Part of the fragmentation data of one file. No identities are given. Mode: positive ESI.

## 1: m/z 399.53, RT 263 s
1. 195.20 66
2. 219.06 58
3. 229.09 218
4. 250.03 106
5. 269.23 89
6. 270.06 1000
7. 271.17 348
8. 284.04 91
9. 285.14 114
10. 286.22 57
11. 293.14 65
12. 298.12 58
13. 301.21 64
14. 303.11 82
15. 339.15 55
16. 355.06 187
17. 356.21 69
18. 380.13 381
19. 381.12 684
20. 382.20 556
21. 383.25 97
22. 390.82 66

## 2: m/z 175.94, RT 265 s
1. 59.80 415
2. 115.90 330
3. 129.95 215
4. 156.98 1000
5. 157.95 733
6. 158.95 92

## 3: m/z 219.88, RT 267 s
1. 85.94 51
2. 118.95 73
3. 119.95 51
4. 132.09 47
5. 148.99 73
6. 150.09 30
7. 151.01 32
8. 158.93 272
9. 173.12 298
10. 174.04 70
11. 175.98 103
12. 177.03 140
13. 178.00 76
14. 183.14 39
15. 187.00 39
16. 191.12 150
17. 192.11 146
18. 200.94 1000
19. 202.11 538
20. 203.22 161

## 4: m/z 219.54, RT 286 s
1. 119.00 84
2. 120.01 67
3. 129.09 31
4. 132.05 51
5. 149.03 61
6. 158.97 356
7. 173.10 185
8. 174.14 34
9. 175.04 63
10. 176.14 69
11. 176.98 130
12. 178.09 32
13. 191.00 171
14. 192.10 49
15. 200.14 166
16. 200.94 1000
17. 202.13 284
18. 203.13 80

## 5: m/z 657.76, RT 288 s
1. 336.15 66
2. 362.24 34
3. 449.23 58
4. 538.23 62
5. 556.24 1000
6. 557.24 327
7. 595.26 473
8. 596.20 224
9. 597.29 36
10. 613.22 252
11. 614.35 69
12. 638.26 40
13. 639.34 707
14. 640.33 268

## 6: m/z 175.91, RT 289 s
1. 59.82 437
2. 115.89 306
3. 129.97 286
4. 157.00 1000
5. 157.97 732
6. 158.97 92

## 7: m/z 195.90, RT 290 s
1. 69.88 38
2. 97.95 79
3. 124.87 132
4. 153.00 66
5. 166.99 1000
6. 167.92 129
7. 177.96 34
8. 180.02 34

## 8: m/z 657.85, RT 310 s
1. 336.14 66
2. 449.26 63
3. 538.23 61
4. 556.33 1000
5. 557.28 289
6. 595.35 516
7. 596.36 190
8. 597.35 34
9. 613.26 213
10. 614.39 67
11. 638.27 36
12. 639.27 699
13. 640.29 263

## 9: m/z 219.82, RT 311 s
1. 85.96 52
2. 118.95 45
3. 119.96 73
4. 132.05 75
5. 149.00 77
6. 158.93 277
7. 159.99 34
8. 173.13 224
9. 174.05 56
10. 175.19 32
11. 175.97 95
12. 177.04 173
13. 191.13 152
14. 192.12 112
15. 200.99 1000
16. 202.12 450
17. 203.12 128

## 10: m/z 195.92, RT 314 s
1. 69.94 32
2. 97.85 61
3. 124.91 135
4. 152.90 62
5. 166.99 1000
6. 167.97 109

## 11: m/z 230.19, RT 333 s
1. 69.83 897
2. 85.96 79
3. 113.99 222
4. 115.03 95
5. 115.92 1000
6. 117.10 74
7. 132.99 62
8. 159.02 134
9. 166.06 135
10. 181.05 308
11. 182.15 75
12. 183.14 425
13. 183.93 273
14. 185.03 76
15. 186.05 127
16. 188.15 62
17. 201.15 118
18. 202.10 76
19. 211.04 624
20. 212.01 740
21. 212.96 504
22. 213.99 75

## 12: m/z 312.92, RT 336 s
1. 131.94 928
2. 133.04 52
3. 195.12 54
4. 196.97 1000
5. 198.09 142
6. 213.14 75
7. 215.06 140
8. 216.10 55
9. 223.20 128
10. 238.03 55
11. 266.23 51
12. 267.09 54
13. 268.15 158
14. 269.14 75
15. 277.13 71
16. 285.11 108
17. 294.11 865
18. 295.15 684
19. 296.10 362
20. 297.06 73
21. 303.58 75
22. 304.44 55

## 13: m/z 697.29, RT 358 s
1. 453.27 72
2. 517.19 65
3. 549.44 71
4. 550.38 90
5. 551.31 50
6. 568.34 165
7. 582.27 68
8. 583.41 51
9. 597.39 180
10. 633.39 58
11. 633.90 50
12. 637.22 56
13. 651.09 72
14. 652.14 395
15. 653.30 235
16. 654.30 155
17. 655.45 150
18. 675.18 78
19. 678.20 625
20. 679.26 1000
21. 680.34 388
22. 681.34 168

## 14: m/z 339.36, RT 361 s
1. 170.04 44
2. 184.17 36
3. 195.11 75
4. 198.18 44
5. 209.06 33
6. 210.00 47
7. 212.18 40
8. 226.20 51
9. 240.26 44
10. 241.16 121
11. 249.16 32
12. 254.29 52
13. 268.23 40
14. 282.27 38
15. 294.14 58
16. 296.27 47
17. 303.23 423
18. 304.31 68
19. 308.19 53
20. 320.17 223
21. 321.19 1000
22. 322.18 221

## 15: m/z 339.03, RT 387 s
1. 149.07 39
2. 195.05 61
3. 210.13 32
4. 212.17 58
5. 226.16 40
6. 240.22 54
7. 241.17 101
8. 249.27 45
9. 254.27 43
10. 268.24 58
11. 282.25 36
12. 294.11 53
13. 303.20 398
14. 304.25 83
15. 308.09 60
16. 320.18 257
17. 321.18 1000
18. 322.17 236

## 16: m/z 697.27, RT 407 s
1. 453.21 80
2. 494.23 34
3. 517.21 67
4. 549.57 47
5. 568.23 132
6. 569.29 69
7. 582.36 35
8. 583.42 68
9. 597.39 230
10. 598.31 80
11. 634.33 46
12. 637.46 36
13. 652.26 249
14. 653.36 88
15. 654.35 85
16. 655.25 122
17. 665.87 37
18. 674.20 69
19. 678.38 601
20. 679.28 1000
21. 680.28 503
22. 681.35 141

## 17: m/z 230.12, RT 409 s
1. 69.98 939
2. 85.97 73
3. 113.97 214
4. 115.03 101
5. 115.94 1000
6. 117.01 54
7. 133.01 78
8. 159.02 101
9. 166.07 128
10. 181.02 333
11. 182.06 50
12. 183.06 414
13. 184.07 257
14. 186.08 101
15. 188.05 55
16. 194.01 43
17. 201.09 155
18. 202.05 82
19. 211.06 619
20. 211.99 782
21. 212.99 464
22. 214.07 57

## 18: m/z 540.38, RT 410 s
1. 203.13 91
2. 360.28 745
3. 393.23 88
4. 411.26 114
5. 412.12 111
6. 424.21 180
7. 425.17 133
8. 426.25 181
9. 427.22 182
10. 442.23 171
11. 479.45 93
12. 495.24 102
13. 496.32 288
14. 497.23 110
15. 504.32 125
16. 507.37 125
17. 511.36 91
18. 521.24 760
19. 522.20 1000
20. 523.20 767
21. 524.31 217
22. 530.27 95

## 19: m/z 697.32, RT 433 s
1. 360.42 62
2. 453.29 101
3. 469.24 68
4. 549.53 50
5. 551.30 86
6. 567.31 66
7. 568.28 144
8. 577.23 69
9. 581.37 64
10. 582.23 105
11. 597.38 235
12. 599.31 58
13. 635.37 43
14. 652.24 346
15. 653.35 192
16. 654.28 115
17. 655.38 90
18. 667.31 50
19. 678.18 448
20. 679.29 1000
21. 680.40 452
22. 681.30 108

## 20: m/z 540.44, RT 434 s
1. 203.12 185
2. 298.15 84
3. 360.25 701
4. 411.24 118
5. 424.26 297
6. 425.30 178
7. 426.30 170
8. 442.31 68
9. 472.36 66
10. 479.38 81
11. 495.17 126
12. 496.09 282
13. 497.25 197
14. 504.33 100
15. 505.25 117
16. 508.30 92
17. 521.24 1000
18. 522.26 870
19. 523.17 828
20. 524.22 206
21. 530.49 170
22. 531.62 180

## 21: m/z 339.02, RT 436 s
1. 149.11 38
2. 170.04 55
3. 195.01 63
4. 212.06 57
5. 226.17 42
6. 240.21 65
7. 241.18 81
8. 254.27 46
9. 268.14 54
10. 282.28 31
11. 294.15 43
12. 303.22 447
13. 304.29 114
14. 308.24 34
15. 320.20 152
16. 321.23 1000
17. 322.18 276

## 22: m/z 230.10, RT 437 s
1. 69.88 917
2. 70.91 48
3. 85.98 88
4. 113.91 237
5. 115.04 103
6. 115.91 1000
7. 116.98 51
8. 132.99 61
9. 158.98 93
10. 166.01 118
11. 181.01 402
12. 182.08 74
13. 183.02 480
14. 184.06 319
15. 185.05 59
16. 186.10 87
17. 188.12 68
18. 201.06 235
19. 202.11 48
20. 210.98 649
21. 212.01 781
22. 213.08 407

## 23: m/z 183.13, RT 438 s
1. 69.96 1000
2. 86.01 126
3. 113.95 61
4. 138.04 75
5. 138.91 206
6. 148.95 146
7. 154.05 55
8. 155.13 55
9. 165.13 58
10. 166.04 931

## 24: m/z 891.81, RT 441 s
1. 553.55 147
2. 661.09 39
3. 716.55 38
4. 744.64 48
5. 776.27 42
6. 786.09 42
7. 792.09 37
8. 804.27 44
9. 815.23 95
10. 838.96 90
11. 846.36 39
12. 847.28 181
13. 848.36 39
14. 856.45 41
15. 872.40 644
16. 873.38 909
17. 874.38 1000
18. 874.91 42
19. 875.45 132
20. 876.73 45
21. 877.27 43
22. 880.64 39

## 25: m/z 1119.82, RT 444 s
1. 991.17 111
2. 1003.09 129
3. 1010.35 242
4. 1010.95 66
5. 1029.55 77
6. 1030.50 65
7. 1038.39 218
8. 1039.22 253
9. 1043.69 139
10. 1046.71 263
11. 1051.92 362
12. 1052.49 1000
13. 1053.54 163
14. 1060.96 926
15. 1061.85 441
16. 1088.28 80
17. 1096.72 111
18. 1097.59 60
19. 1100.40 297
20. 1101.15 325
21. 1101.81 144
22. 1104.41 76

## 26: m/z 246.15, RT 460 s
1. 86.00 120
2. 119.92 188
3. 129.06 200
4. 133.08 43
5. 147.05 81
6. 148.01 125
7. 156.04 34
8. 180.97 365
9. 182.05 60
10. 186.00 42
11. 187.19 30
12. 199.01 48
13. 200.05 59
14. 201.07 56
15. 202.14 37
16. 204.10 46
17. 217.02 1000
18. 218.12 184
19. 219.12 59
20. 226.98 440
21. 228.01 450
22. 229.02 303

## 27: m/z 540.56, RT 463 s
1. 203.05 101
2. 312.23 110
3. 329.25 87
4. 360.38 620
5. 409.09 111
6. 411.29 119
7. 421.26 126
8. 424.18 268
9. 425.27 113
10. 426.31 223
11. 427.33 147
12. 479.21 87
13. 495.16 149
14. 496.36 95
15. 505.25 153
16. 508.44 132
17. 521.23 729
18. 522.21 1000
19. 523.24 874
20. 524.25 162
21. 530.58 126
22. 531.50 134

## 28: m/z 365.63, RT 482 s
1. 156.05 130
2. 185.00 35
3. 202.98 1000
4. 204.11 48
5. 249.12 39
6. 251.02 216
7. 264.05 499
8. 267.15 39
9. 268.14 86
10. 269.17 76
11. 275.06 60
12. 305.19 123
13. 306.09 37
14. 320.22 56
15. 322.10 31
16. 346.16 86
17. 347.12 232
18. 348.21 234

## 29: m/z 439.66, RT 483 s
1. 183.08 102
2. 210.94 387
3. 212.10 84
4. 213.06 132
5. 229.08 1000
6. 230.10 142
7. 244.16 191
8. 308.26 65
9. 310.22 54
10. 311.10 100
11. 324.08 901
12. 325.09 281
13. 326.14 626
14. 327.17 217
15. 342.17 155
16. 343.26 54
17. 395.24 87
18. 420.25 189
19. 421.24 344
20. 422.22 235
21. 423.21 78
22. 429.52 69

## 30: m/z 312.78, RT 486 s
1. 116.00 58
2. 132.07 1000
3. 169.12 30
4. 195.13 41
5. 197.07 543
6. 213.09 62
7. 215.02 91
8. 223.20 54
9. 267.08 34
10. 268.15 116
11. 269.16 55
12. 277.24 51
13. 285.07 34
14. 294.19 481
15. 295.09 381
16. 296.18 61

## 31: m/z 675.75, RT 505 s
1. 321.30 70
2. 338.25 1000
3. 430.20 58
4. 504.18 35
5. 612.27 48
6. 656.32 137
7. 657.33 141
8. 658.37 87

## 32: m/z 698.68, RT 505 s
1. 360.22 1000
2. 361.39 91
3. 453.10 38
4. 551.50 65
5. 579.36 81
6. 583.32 56
7. 584.37 41
8. 597.41 36
9. 598.33 33
10. 600.23 32
11. 637.71 39
12. 653.29 155
13. 654.38 67
14. 655.43 251
15. 656.54 36
16. 661.41 43
17. 663.41 77
18. 667.24 93
19. 679.32 384
20. 680.37 345
21. 681.34 343
22. 682.40 44

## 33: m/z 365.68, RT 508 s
1. 156.03 149
2. 185.04 35
3. 202.92 1000
4. 204.02 64
5. 234.14 39
6. 243.15 38
7. 249.14 42
8. 250.06 32
9. 251.11 351
10. 264.21 631
11. 267.11 53
12. 268.07 139
13. 269.12 47
14. 275.13 92
15. 305.10 129
16. 306.02 85
17. 321.12 37
18. 346.19 84
19. 347.13 210
20. 348.21 306
21. 349.27 78
22. 357.13 44

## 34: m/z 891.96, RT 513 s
1. 553.58 619
2. 728.09 33
3. 738.82 33
4. 761.23 70
5. 762.27 34
6. 770.45 34
7. 779.36 34
8. 790.51 83
9. 830.09 36
10. 846.45 34
11. 848.38 123
12. 855.59 73
13. 856.27 37
14. 860.45 33
15. 868.86 72
16. 869.63 73
17. 872.35 593
18. 873.34 1000
19. 874.33 762
20. 875.37 113

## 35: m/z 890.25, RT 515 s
1. 449.36 53
2. 546.45 52
3. 627.35 173
4. 662.14 90
5. 718.36 53
6. 719.41 105
7. 750.27 46
8. 775.50 118
9. 787.09 48
10. 831.23 91
11. 845.32 233
12. 853.36 50
13. 856.73 179
14. 857.54 186
15. 860.50 140
16. 869.60 105
17. 870.50 383
18. 871.31 1000
19. 872.38 800
20. 873.40 466
21. 874.45 189

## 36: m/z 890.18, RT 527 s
1. 725.45 43
2. 750.46 116
3. 760.27 44
4. 768.36 42
5. 774.23 107
6. 786.36 41
7. 790.27 42
8. 825.27 55
9. 841.68 87
10. 845.26 202
11. 846.63 148
12. 852.45 40
13. 857.50 149
14. 858.18 40
15. 859.59 187
16. 861.36 56
17. 870.38 990
18. 871.37 1000
19. 872.42 399
20. 873.44 601
21. 876.96 106
22. 878.24 110

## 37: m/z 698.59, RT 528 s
1. 360.26 1000
2. 361.32 78
3. 453.31 72
4. 517.15 82
5. 551.43 83
6. 566.43 69
7. 568.43 59
8. 582.40 65
9. 583.39 119
10. 598.38 57
11. 637.53 55
12. 653.37 111
13. 654.38 152
14. 655.46 351
15. 656.51 113
16. 663.09 65
17. 665.26 73
18. 667.45 64
19. 679.31 491
20. 680.27 771
21. 681.28 507
22. 682.27 93

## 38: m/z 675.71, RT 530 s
1. 303.33 36
2. 321.31 45
3. 338.30 1000
4. 430.15 78
5. 504.26 31
6. 546.32 37
7. 573.27 49
8. 612.38 74
9. 630.33 50
10. 631.39 39
11. 656.25 193
12. 657.27 329
13. 658.26 173
14. 659.30 41

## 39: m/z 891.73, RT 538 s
1. 553.50 805
2. 628.50 83
3. 744.36 36
4. 763.50 96
5. 776.41 68
6. 806.77 69
7. 846.59 60
8. 860.36 33
9. 872.33 586
10. 873.34 1000
11. 874.43 439
12. 875.47 107
13. 878.36 37

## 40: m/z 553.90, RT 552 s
1. 212.01 46
2. 229.22 69
3. 244.11 96
4. 309.12 47
5. 325.22 348
6. 326.13 1000
7. 327.17 74
8. 343.14 317
9. 421.24 45
10. 422.24 40
11. 437.22 70
12. 438.30 61
13. 439.29 453
14. 440.29 211
15. 441.24 61
16. 508.27 52
17. 524.34 40
18. 534.23 294
19. 535.25 285
20. 536.28 334
21. 537.29 87
22. 543.30 59

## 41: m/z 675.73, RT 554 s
1. 303.38 49
2. 321.36 76
3. 338.26 1000
4. 430.23 67
5. 472.21 37
6. 504.23 48
7. 527.29 36
8. 528.37 40
9. 546.26 50
10. 557.33 34
11. 573.26 62
12. 612.38 76
13. 630.37 55
14. 632.28 32
15. 656.23 205
16. 657.28 345
17. 658.32 150
18. 659.38 58

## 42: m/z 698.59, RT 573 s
1. 360.41 1000
2. 361.41 94
3. 550.31 49
4. 557.32 56
5. 566.23 98
6. 568.44 59
7. 579.32 136
8. 583.36 99
9. 584.31 122
10. 585.22 58
11. 598.22 57
12. 602.57 96
13. 653.32 109
14. 654.40 61
15. 655.48 289
16. 656.40 67
17. 662.41 71
18. 665.65 55
19. 679.28 374
20. 680.30 605
21. 681.26 565
22. 682.30 94

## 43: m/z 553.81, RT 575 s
1. 212.05 40
2. 229.17 65
3. 244.12 69
4. 325.24 312
5. 326.13 1000
6. 327.29 101
7. 343.23 296
8. 344.20 37
9. 405.16 48
10. 421.21 42
11. 437.27 67
12. 438.23 49
13. 439.12 458
14. 440.22 214
15. 441.25 78
16. 508.40 43
17. 509.30 55
18. 510.30 56
19. 534.24 256
20. 535.23 305
21. 536.19 370
22. 537.32 75

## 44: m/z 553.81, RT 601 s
1. 229.15 71
2. 244.05 102
3. 309.19 50
4. 325.14 367
5. 326.12 1000
6. 327.18 126
7. 343.11 298
8. 344.24 47
9. 406.12 42
10. 437.26 48
11. 438.47 83
12. 439.22 495
13. 440.20 170
14. 441.30 46
15. 508.27 41
16. 509.20 44
17. 510.23 41
18. 534.32 322
19. 535.31 317
20. 536.21 335
21. 537.21 90
22. 544.13 47

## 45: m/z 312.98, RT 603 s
1. 132.02 990
2. 132.95 86
3. 169.04 58
4. 180.07 87
5. 195.06 194
6. 197.03 1000
7. 198.13 165
8. 199.15 83
9. 213.14 157
10. 215.14 129
11. 222.78 93
12. 266.09 85
13. 267.13 119
14. 268.10 305
15. 269.14 135
16. 282.28 67
17. 283.96 66
18. 285.18 88
19. 294.08 935
20. 295.14 673
21. 296.12 484
22. 304.52 170

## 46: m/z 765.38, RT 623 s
1. 354.14 152
2. 512.35 226
3. 589.57 132
4. 640.23 580
5. 641.24 223
6. 649.28 161
7. 668.26 243
8. 669.03 160
9. 675.12 126
10. 690.67 174
11. 696.72 129
12. 697.35 261
13. 699.66 171
14. 700.36 221
15. 742.65 354
16. 743.42 188
17. 745.92 255
18. 746.74 965
19. 747.45 1000
20. 748.51 290
21. 750.69 151
22. 754.94 207

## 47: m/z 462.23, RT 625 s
1. 330.25 39
2. 333.22 51
3. 334.26 39
4. 346.16 99
5. 347.13 92
6. 348.12 1000
7. 349.25 161
8. 350.26 73
9. 364.15 641
10. 365.21 544
11. 366.19 310
12. 401.14 106
13. 417.33 55
14. 418.14 156
15. 419.21 94
16. 433.32 47
17. 443.21 303
18. 444.18 503
19. 445.13 553
20. 446.18 107
21. 452.54 96
22. 453.50 150

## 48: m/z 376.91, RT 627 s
1. 231.04 152
2. 245.09 102
3. 249.04 54
4. 260.99 1000
5. 262.11 47
6. 263.15 41
7. 279.16 36
8. 331.10 41
9. 332.22 52
10. 358.10 278
11. 359.08 196
12. 360.20 86

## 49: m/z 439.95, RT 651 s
1. 183.11 61
2. 210.97 362
3. 212.14 99
4. 213.10 118
5. 229.07 1000
6. 230.07 112
7. 244.18 162
8. 277.08 48
9. 293.10 104
10. 308.16 82
11. 310.13 39
12. 311.14 60
13. 324.07 770
14. 325.20 171
15. 326.16 658
16. 327.28 134
17. 342.21 152
18. 343.16 47
19. 421.20 236
20. 422.14 283
21. 423.16 138
22. 430.21 30

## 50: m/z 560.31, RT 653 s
1. 217.15 381
2. 245.14 123
3. 361.30 98
4. 392.26 160
5. 413.19 134
6. 414.22 93
7. 430.22 139
8. 439.25 90
9. 445.18 199
10. 446.32 264
11. 462.26 128
12. 470.12 96
13. 499.30 97
14. 516.22 142
15. 524.29 108
16. 525.40 97
17. 541.19 826
18. 542.28 1000
19. 543.25 694
20. 544.09 187
21. 549.89 179
22. 551.27 89

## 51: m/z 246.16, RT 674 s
1. 85.86 117
2. 119.99 235
3. 128.98 149
4. 133.02 60
5. 147.04 106
6. 148.01 151
7. 155.99 39
8. 181.03 425
9. 184.90 38
10. 199.11 63
11. 200.04 72
12. 201.04 50
13. 202.19 37
14. 203.12 41
15. 204.08 51
16. 217.07 1000
17. 218.13 178
18. 219.11 68
19. 226.99 434
20. 228.08 525
21. 229.12 281
22. 236.40 41

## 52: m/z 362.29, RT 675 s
1. 148.09 84
2. 182.07 170
3. 214.10 106
4. 229.20 114
5. 230.01 122
6. 231.03 377
7. 244.98 446
8. 246.12 784
9. 247.06 127
10. 249.14 178
11. 272.23 110
12. 301.10 67
13. 316.12 78
14. 317.16 164
15. 326.16 106
16. 331.26 93
17. 343.12 590
18. 344.13 1000
19. 345.19 358
20. 346.26 87
21. 352.05 85
22. 352.79 93

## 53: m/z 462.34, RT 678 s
1. 251.16 117
2. 330.27 63
3. 333.23 56
4. 346.20 122
5. 347.17 121
6. 348.13 1000
7. 349.21 228
8. 350.23 51
9. 364.17 566
10. 365.11 616
11. 366.18 291
12. 398.15 53
13. 417.32 45
14. 418.17 116
15. 419.10 91
16. 426.23 66
17. 443.22 444
18. 444.22 525
19. 445.17 836
20. 446.18 80
21. 452.76 51
22. 453.57 73

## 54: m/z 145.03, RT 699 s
1. 102.87 325
2. 104.00 120
3. 104.94 70
4. 116.91 1000
5. 117.89 636
6. 126.00 31
7. 127.03 78
8. 128.03 65
9. 129.03 55
10. 129.93 92

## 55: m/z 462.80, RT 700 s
1. 235.10 57
2. 316.23 63
3. 333.10 46
4. 343.13 43
5. 348.10 581
6. 349.17 196
7. 350.18 63
8. 364.24 378
9. 365.17 634
10. 366.27 291
11. 398.16 126
12. 401.42 69
13. 403.11 94
14. 418.20 109
15. 419.33 94
16. 427.29 59
17. 444.13 440
18. 445.13 1000
19. 446.27 153
20. 452.79 132
21. 453.64 93
22. 454.28 52

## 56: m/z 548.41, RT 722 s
1. 322.87 59
2. 368.11 73
3. 383.02 68
4. 401.24 47
5. 416.15 51
6. 419.19 167
7. 432.21 31
8. 433.33 45
9. 434.09 51
10. 450.36 51
11. 451.27 32
12. 474.97 1000
13. 475.49 112
14. 487.28 47
15. 502.21 39
16. 503.28 40
17. 505.30 47
18. 529.23 379
19. 530.26 603
20. 531.31 366
21. 532.36 68
22. 538.10 62

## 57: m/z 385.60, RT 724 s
1. 202.99 914
2. 204.07 344
3. 204.92 1000
4. 215.16 121
5. 229.18 87
6. 230.13 68
7. 249.12 208
8. 253.08 83
9. 268.15 68
10. 269.16 111
11. 270.23 153
12. 271.18 68
13. 287.19 147
14. 325.08 102
15. 340.28 110
16. 342.25 81
17. 366.19 356
18. 367.12 387
19. 368.16 488
20. 369.27 63
21. 375.50 125
22. 376.51 62

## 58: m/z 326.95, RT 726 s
1. 116.01 47
2. 125.96 67
3. 156.03 61
4. 183.09 43
5. 195.01 204
6. 197.05 65
7. 211.01 1000
8. 212.10 162
9. 213.16 106
10. 229.06 955
11. 230.14 119
12. 237.14 33
13. 280.07 44
14. 281.09 72
15. 282.21 80
16. 283.12 67
17. 290.21 121
18. 298.07 42
19. 308.09 477
20. 309.08 339
21. 310.19 134
22. 317.72 44

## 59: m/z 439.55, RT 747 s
1. 183.15 96
2. 211.09 451
3. 212.04 121
4. 213.08 107
5. 229.06 1000
6. 230.07 141
7. 244.14 179
8. 293.15 123
9. 308.17 78
10. 310.21 73
11. 311.15 97
12. 324.15 796
13. 325.11 267
14. 326.18 652
15. 327.11 172
16. 341.13 60
17. 342.18 224
18. 343.25 61
19. 420.19 245
20. 421.24 253
21. 422.12 295
22. 423.19 75

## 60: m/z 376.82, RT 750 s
1. 231.10 125
2. 245.02 80
3. 249.08 82
4. 260.24 43
5. 260.97 1000
6. 262.00 57
7. 332.17 84
8. 358.13 356
9. 359.22 223
10. 360.26 91
11. 366.99 35

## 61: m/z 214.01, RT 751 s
1. 69.99 383
2. 115.92 1000
3. 116.98 62
4. 167.14 93
5. 168.11 97
6. 169.10 69
7. 184.98 311
8. 186.13 126
9. 195.07 286
10. 196.10 253
11. 197.08 190
12. 198.13 73
13. 199.00 31

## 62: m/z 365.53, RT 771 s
1. 110.07 55
2. 155.98 414
3. 185.06 42
4. 202.98 1000
5. 204.03 56
6. 234.10 39
7. 249.10 86
8. 250.98 294
9. 264.09 668
10. 267.11 54
11. 268.15 118
12. 269.15 96
13. 275.09 82
14. 276.18 41
15. 305.09 128
16. 306.02 34
17. 320.15 80
18. 336.16 37
19. 346.31 187
20. 347.11 255
21. 348.05 313
22. 349.18 50

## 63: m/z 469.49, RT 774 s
1. 289.20 154
2. 322.06 98
3. 324.23 165
4. 337.18 77
5. 338.29 251
6. 339.19 116
7. 350.20 89
8. 353.27 241
9. 354.21 226
10. 355.20 184
11. 357.19 113
12. 424.25 136
13. 425.21 152
14. 433.30 114
15. 434.32 91
16. 450.27 823
17. 451.22 1000
18. 452.26 585
19. 453.30 106
20. 459.47 138
21. 460.31 114
22. 461.15 93

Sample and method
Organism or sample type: Streptomyces griseus
MS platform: LTQ FT
Preparation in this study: Colonies on agar sampled directly by nanoDESI-MS on an LTQ FT instrument.
Sample: treatment: untreated control; material: colony on agar; method: nanoDESI-MS, LTQ FT; extract: non-polar; time: day 3
Project: Streptomyces griseus vs. bacterial signaling metabolite
MassIVE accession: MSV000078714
